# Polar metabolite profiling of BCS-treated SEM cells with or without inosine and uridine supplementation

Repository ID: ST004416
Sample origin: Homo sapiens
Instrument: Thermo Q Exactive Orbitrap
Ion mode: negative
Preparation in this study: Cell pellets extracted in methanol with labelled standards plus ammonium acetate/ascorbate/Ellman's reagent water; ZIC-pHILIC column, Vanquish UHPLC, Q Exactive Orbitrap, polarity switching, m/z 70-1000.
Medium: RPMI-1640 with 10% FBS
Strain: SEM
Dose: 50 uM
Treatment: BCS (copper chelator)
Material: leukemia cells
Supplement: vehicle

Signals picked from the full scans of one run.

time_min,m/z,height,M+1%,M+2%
4.73,257.871,7.3e6,-,-
4.73,168.047,2.0e6,-,-
4.75,394.965,3.1e9,17,9
4.75,258.000,9.4e6,-,-
4.75,98.743,6.6e6,-,-
4.75,258.977,6.4e6,-,-
4.75,197.978,3.7e6,-,-
4.75,396.934,2.6e6,-,-
4.75,241.974,2.2e6,-,-
4.75,197.983,2.0e6,-,-
4.77,790.941,6.7e8,37,24
4.77,276.988,2.7e7,-,-
4.77,151.982,9.7e6,-,-
4.77,259.970,4.4e6,-,-
4.77,277.996,4.4e6,-,-
4.77,262.983,3.4e6,-,-
4.77,214.996,3.3e6,-,-
4.77,205.975,2.8e6,-,-
4.77,243.985,2.1e6,-,-
4.77,176.985,1.8e6,-,-
4.79,307.989,7.2e7,-,-
4.79,87.997,1.0e7,-,-
4.79,307.004,3.0e6,-,-
4.79,218.991,1.9e6,-,-
4.79,261.990,1.9e6,-,-
4.79,258.012,1.7e6,-,-
4.81,394.915,2.9e6,-,-
4.81,215.988,1.9e6,-,-
4.81,189.980,1.7e6,-,-
4.83,257.954,3.1e6,-,-
4.83,138.992,2.6e6,-,-
4.83,233.977,2.1e6,-,-
4.83,188.985,1.8e6,-,-
4.84,584.977,3.0e6,-,-
4.84,147.016,1.9e6,-,-
4.86,258.095,5.6e6,-,-
4.86,395.180,3.4e6,-,-
4.86,155.977,1.7e6,-,-
4.86,178.988,1.7e6,-,-
4.92,257.959,3.1e6,-,-
4.92,129.021,2.4e6,-,-
4.94,130.089,2.5e6,-,-
5.00,258.004,2.5e6,-,-
5.06,153.989,1.7e6,-,-
5.09,395.179,2.6e6,-,-
5.09,106.997,2.2e6,-,-
5.11,394.930,4.2e6,-,-
5.17,94.996,2.0e6,-,-
5.17,394.915,1.8e6,-,-
5.19,258.977,2.0e6,-,-
5.21,181.993,3.4e6,-,-
5.23,395.015,1.9e6,-,-
5.23,258.008,1.7e6,-,-
5.25,625.950,2.6e6,-,-
5.25,138.003,1.8e6,-,-
5.25,277.944,1.7e6,-,-
5.27,394.986,5.6e6,-,-
5.27,257.992,5.2e6,-,-
5.27,594.978,3.9e6,-,-
5.31,89.024,1.5e7,-,-
5.31,110.992,1.3e7,-,-
5.31,106.997,1.7e6,-,-
5.36,812.923,3.3e6,-,-
5.36,394.758,2.5e6,-,-
5.36,395.179,2.5e6,-,-
5.42,177.041,2.9e6,-,-
5.46,394.986,3.7e6,-,-
5.48,129.021,1.3e7,-,-
5.50,153.994,2.7e6,-,-
5.58,416.947,1.7e6,-,-
5.60,89.024,2.0e7,5,-
5.63,85.029,3.1e6,-,-
5.65,173.010,1.3e7,8,2
5.65,233.031,7.8e6,11,-
5.65,190.037,5.0e6,-,-
5.65,147.031,3.8e6,-,-
5.65,102.020,2.4e6,-,-
5.67,99.009,7.5e6,6,-
5.71,143.000,1.1e7,7,-
5.71,111.010,6.1e6,6,-
5.71,112.989,6.0e6,-,-
5.73,390.037,3.3e6,-,-
5.73,347.026,2.2e6,-,-
5.73,392.036,1.9e6,-,-
5.75,145.016,2.6e6,-,-
5.77,112.989,6.1e6,-,-
5.81,99.009,6.2e6,-,-
5.88,289.037,1.1e7,8,-
5.88,409.043,7.5e6,12,3
5.88,99.009,6.9e6,-,-
5.88,143.000,6.7e6,-,-
5.88,147.031,4.6e6,-,-
5.88,288.041,2.6e6,-,-
5.88,307.048,2.0e6,-,-
5.88,408.047,1.9e6,-,-
5.96,128.037,3.8e6,-,-
5.96,99.009,3.7e6,-,-
5.98,275.013,3.2e6,-,-
6.00,114.057,4.8e6,7,-
6.00,362.993,3.5e6,-,-
6.02,758.969,1.7e6,42,-
6.15,75.009,4.1e6,-,-
6.15,254.016,2.0e6,-,-
6.19,105.020,2.9e6,-,-
6.21,275.022,2.4e6,12,-
6.21,146.047,1.7e6,-,-
6.23,128.037,1.5e7,-,-
6.23,586.992,6.1e6,-,-
6.23,275.041,5.0e6,11,3
6.23,409.043,4.7e6,14,-
6.23,112.989,2.2e6,-,-
6.25,143.000,3.6e6,-,-
6.27,111.010,2.6e6,-,-
6.33,305.032,8.5e6,-,-
6.33,364.991,6.3e6,15,9
6.33,75.009,4.5e6,-,-
6.33,461.074,3.5e6,19,-
6.33,157.027,1.8e6,-,-
6.33,189.022,1.7e6,-,-
6.35,391.033,1.9e7,14,4
6.35,303.036,2.2e6,-,-
6.37,257.981,9.6e7,13,11
6.37,138.987,1.3e7,6,4
6.37,229.987,8.2e6,12,12
6.37,791.944,6.6e6,-,-
6.37,390.037,4.8e6,-,-
6.37,275.979,2.0e6,-,-
6.39,105.020,1.3e7,3,1
6.39,169.993,5.7e6,6,-
6.39,350.975,5.6e6,18,8
6.39,423.058,2.3e6,12,-
6.39,219.032,2.3e6,12,-
6.39,304.036,2.2e6,-,-
6.39,110.992,2.2e6,-,-
6.39,190.095,2.1e6,-,-
6.39,259.046,2.0e6,-,-
6.39,122.992,1.8e6,-,-
6.41,191.021,4.2e7,7,-
6.41,261.061,3.8e7,11,2
6.41,129.021,2.7e7,5,1
6.41,383.047,1.1e7,13,-
6.41,171.031,8.6e6,8,-
6.41,111.010,2.6e6,-,-
6.41,180.068,1.8e6,10,-
6.42,206.031,5.5e6,-,-
6.44,323.062,4.8e6,-,-
6.44,406.043,3.8e6,13,-
6.54,135.031,4.9e6,-,-
6.56,99.009,2.3e6,-,-
6.62,135.031,8.2e6,-,-
6.64,130.016,2.2e6,6,-
6.64,87.009,1.7e6,-,-
6.77,94.981,2.3e6,-,-
6.79,103.004,1.7e7,-,-
6.79,367.069,3.3e6,14,-
6.81,195.052,8.3e6,-,-
6.81,339.074,3.0e6,11,-
6.83,245.043,5.6e6,7,-
6.87,136.035,7.0e6,-,-
6.87,337.058,6.8e6,11,2
6.87,309.063,5.7e6,12,-
6.87,336.061,1.7e6,-,-
6.89,165.041,2.3e7,-,-
6.89,75.009,2.2e6,-,-
6.91,279.053,4.2e7,10,2
6.93,135.031,1.9e8,4,1
6.93,307.048,7.3e7,11,2
6.93,278.056,1.0e7,-,-
6.93,327.057,5.8e6,-,-
6.93,320.998,2.5e6,10,9
6.93,316.991,2.0e6,14,11
6.93,341.018,1.7e6,-,-
6.95,163.026,2.0e8,6,1
6.95,103.004,5.4e7,3,1
6.95,75.009,1.9e6,-,-
6.97,349.039,1.9e6,-,-
6.98,355.052,2.6e6,-,-
7.04,335.043,6.8e7,11,3
7.04,306.052,1.8e7,-,-
7.04,334.047,1.6e7,-,-
7.04,87.009,1.8e6,-,-
7.10,136.035,4.9e6,-,-
7.10,790.941,1.8e6,-,-
7.14,103.004,3.6e7,-,-
7.14,87.009,2.0e6,-,-
7.16,94.981,2.7e6,-,-
7.20,365.993,3.6e6,18,4
7.22,136.035,3.6e6,-,-
7.22,115.005,3.3e6,-,-
7.26,309.046,7.4e6,12,3
7.26,99.009,1.7e6,-,-
7.28,94.981,2.6e6,-,-
7.28,144.008,2.3e6,-,-
7.31,87.009,3.7e6,-,-
7.37,317.032,1.7e6,-,-
7.39,351.038,2.2e6,-,-
7.39,362.041,2.0e6,-,-
7.41,363.038,9.2e6,11,2
7.41,381.048,2.3e6,-,-
7.41,197.809,1.9e6,-,-
7.53,144.968,1.8e6,-,-
7.53,347.043,1.6e6,12,-
7.54,291.036,1.3e7,12,3
7.54,345.027,2.0e6,14,-
7.56,145.015,7.0e8,6,1
7.56,180.992,7.5e6,6,-
7.56,71.014,3.4e6,-,-
7.56,99.009,3.3e6,-,-
7.60,145.023,1.9e6,-,-
7.62,87.009,8.9e6,-,-
7.62,147.031,7.3e6,-,-
7.62,391.032,3.7e6,-,-
7.62,182.989,2.6e6,-,-
7.62,144.968,2.2e6,-,-
7.64,115.005,2.4e7,4,-
7.64,135.031,1.3e7,-,-
7.64,143.000,9.9e6,6,18
7.64,337.058,6.1e6,14,-
7.64,331.072,4.6e6,-,-
7.64,145.021,4.5e6,-,-
7.64,337.041,4.3e6,15,-
7.64,214.997,3.9e6,-,-
7.64,145.011,3.9e6,-,-
7.64,231.051,3.7e6,11,-
7.64,71.014,3.4e6,-,-
7.64,161.010,2.8e6,-,-
7.64,145.061,2.4e6,-,-
7.64,319.048,2.1e6,14,89
7.66,365.053,1.0e7,15,-
7.66,99.009,5.5e6,4,-
7.66,311.062,3.9e6,14,-
7.68,191.021,3.3e7,6,1
7.68,195.052,6.0e6,9,-
7.68,175.017,2.3e6,-,-
7.68,364.057,2.3e6,-,-
7.68,383.047,2.1e6,-,-
7.68,226.013,1.8e6,-,-
7.70,165.041,1.5e8,6,1
7.70,226.997,3.6e7,7,32
7.70,143.000,1.1e7,6,-
7.70,173.010,1.0e7,-,-
7.70,208.986,5.7e6,10,36
7.70,323.062,3.6e6,14,-
7.70,215.033,2.4e6,-,-
7.72,143.000,1.1e7,-,-
7.72,87.009,9.0e6,4,-
7.72,96.970,5.0e6,-,-
7.72,338.078,4.1e6,-,-
7.72,309.063,4.0e6,14,-
7.72,111.010,2.6e6,7,-
7.74,339.074,1.6e7,12,22
7.74,175.018,3.1e6,-,-
7.76,349.058,5.0e6,12,-
7.76,98.967,1.7e6,-,-
7.83,265.056,4.1e6,12,-
7.85,168.014,2.1e6,-,-
7.95,435.078,2.9e6,-,-
7.99,145.063,1.1e7,5,-
8.00,347.043,2.1e6,14,-
8.02,375.037,1.2e7,14,-
8.02,245.030,5.8e6,13,-
8.02,393.048,3.4e6,-,-
8.02,249.025,3.2e6,-,-
8.04,71.014,2.4e6,-,-
8.08,175.010,2.8e6,-,-
8.08,119.036,2.0e6,-,-
8.12,124.009,3.1e7,4,5
8.12,300.039,1.5e7,10,-
8.12,175.044,4.2e6,-,-
8.12,86.000,2.8e6,-,-
8.14,71.014,5.1e6,-,-
8.14,101.025,3.2e6,-,-
8.16,174.018,1.2e7,-,-
8.16,178.033,4.9e6,-,-
8.16,322.021,2.2e6,-,-
8.16,175.076,1.9e6,-,-
8.16,176.036,1.9e6,-,-
8.18,213.982,6.2e6,-,-
8.20,175.026,4.8e9,-,-
8.20,87.009,3.0e7,-,-
8.20,71.014,6.0e6,-,-
8.22,211.002,2.1e6,-,-
8.23,358.046,1.2e7,-,-
8.23,175.011,9.9e6,-,-
8.23,175.042,7.3e6,-,-
8.23,175.002,4.9e6,-,-
8.23,253.002,2.7e6,-,-
8.25,359.043,5.1e7,14,-
8.25,373.039,1.2e7,-,-
8.25,175.051,5.4e6,-,-
8.25,375.002,3.0e6,-,-
8.25,175.004,2.8e6,-,-
8.27,175.015,1.5e7,-,-
8.27,175.038,1.0e7,-,-
8.27,353.061,4.5e6,-,-
8.29,116.008,5.1e6,-,-
8.31,175.026,5.0e9,7,1
8.31,169.993,2.2e6,-,-
8.33,351.057,1.6e8,14,-
8.33,87.009,3.1e7,-,-
8.33,113.026,7.1e6,-,-
8.33,86.001,3.7e6,-,-
8.33,155.000,3.7e6,-,-
8.33,570.998,2.0e6,-,-
8.35,115.005,1.1e8,-,-
8.35,175.018,3.8e7,-,-
8.35,175.086,1.6e7,9,-
8.35,175.012,7.4e6,-,-
8.37,174.961,6.6e6,16,-
8.37,99.009,5.1e6,-,-
8.37,112.989,4.7e6,-,-
8.37,131.036,1.7e6,-,-
8.39,175.089,1.3e7,12,-
8.41,174.965,1.4e7,7,-
8.41,127.005,1.3e7,7,-
8.43,323.062,2.4e6,-,-
8.43,175.055,2.3e6,-,-
8.44,175.000,4.7e6,-,-
8.46,534.122,1.3e7,22,-
8.46,86.001,2.8e6,-,-
8.46,83.014,2.3e6,-,-
8.50,176.037,1.7e6,-,-
8.52,146.047,3.6e7,6,-
8.52,128.037,6.0e6,-,-
8.52,198.991,3.6e6,-,-
8.52,199.983,2.2e6,-,-
8.52,157.015,1.7e6,-,-
8.56,277.056,8.0e6,13,-
8.56,182.010,4.5e6,-,-
8.56,395.064,1.7e6,-,-
8.58,175.020,5.6e7,-,-
8.58,406.009,8.2e6,17,-
8.58,351.047,5.2e6,-,-
8.58,321.046,2.4e6,-,-
8.60,197.987,4.3e7,-,-
8.60,229.977,4.2e6,-,-
8.60,138.021,2.5e6,-,-
8.60,305.051,2.1e6,-,-
8.62,408.059,3.9e6,15,-
8.62,368.055,3.0e6,27,-
8.64,174.042,3.4e6,-,-
8.67,175.019,6.7e6,-,-
8.67,461.074,1.9e6,-,-
8.69,503.054,4.0e7,20,8
8.69,145.015,3.9e6,-,-
8.69,99.009,3.4e6,-,-
8.71,153.998,2.5e7,-,-
8.71,304.061,1.9e7,11,6
8.71,506.058,8.5e6,18,9
8.73,307.065,3.5e6,11,-
8.73,75.009,3.1e6,-,-
8.77,347.039,1.6e7,10,6
8.79,171.008,2.1e7,3,-
8.79,375.038,1.8e7,15,4
8.83,435.078,9.6e6,17,5
8.85,75.009,8.2e6,2,-
8.85,374.041,4.9e6,-,-
8.92,94.981,3.1e6,-,-
8.94,393.048,7.6e6,13,-
8.94,392.052,1.7e6,-,-
8.94,319.031,1.7e6,15,-
8.96,145.016,4.0e6,-,-
9.00,75.009,3.4e6,-,-
9.04,426.022,4.3e6,10,4
9.10,339.057,5.9e6,13,-
9.10,606.074,4.8e6,22,6
9.12,117.021,8.5e6,-,-
9.12,99.009,6.6e6,-,-
9.12,101.025,4.7e6,-,-
9.15,130.024,3.3e6,-,-
9.17,367.052,2.3e7,-,-
9.17,385.062,1.7e7,13,-
9.17,111.010,1.1e7,-,-
9.17,115.005,6.8e6,-,-
9.17,94.981,3.4e6,-,-
9.17,381.048,2.8e6,14,-
9.19,71.014,2.0e6,-,-
9.27,87.009,3.5e7,3,-
9.27,341.073,3.5e6,-,-
9.27,426.955,2.3e6,18,-
9.29,111.010,1.6e7,5,1
9.29,85.029,7.1e6,6,-
9.29,83.014,3.3e6,6,-
9.29,89.024,2.1e6,-,-
9.31,191.021,1.4e8,6,2
9.31,147.031,1.1e8,0,1
9.31,129.021,9.3e7,-,-
9.31,409.043,6.0e7,14,4
9.31,209.031,4.9e7,7,2
9.31,427.054,4.3e7,14,4
9.31,401.057,2.2e7,15,4
9.31,419.068,1.7e7,14,4
9.31,408.047,1.5e7,-,-
9.31,383.047,1.4e7,14,3
9.31,165.041,1.2e7,-,-
9.31,426.057,1.1e7,-,-
9.31,148.035,6.6e6,2,-
9.31,425.003,1.7e6,18,-
9.33,391.032,2.7e7,13,3
9.33,99.009,1.1e7,5,-
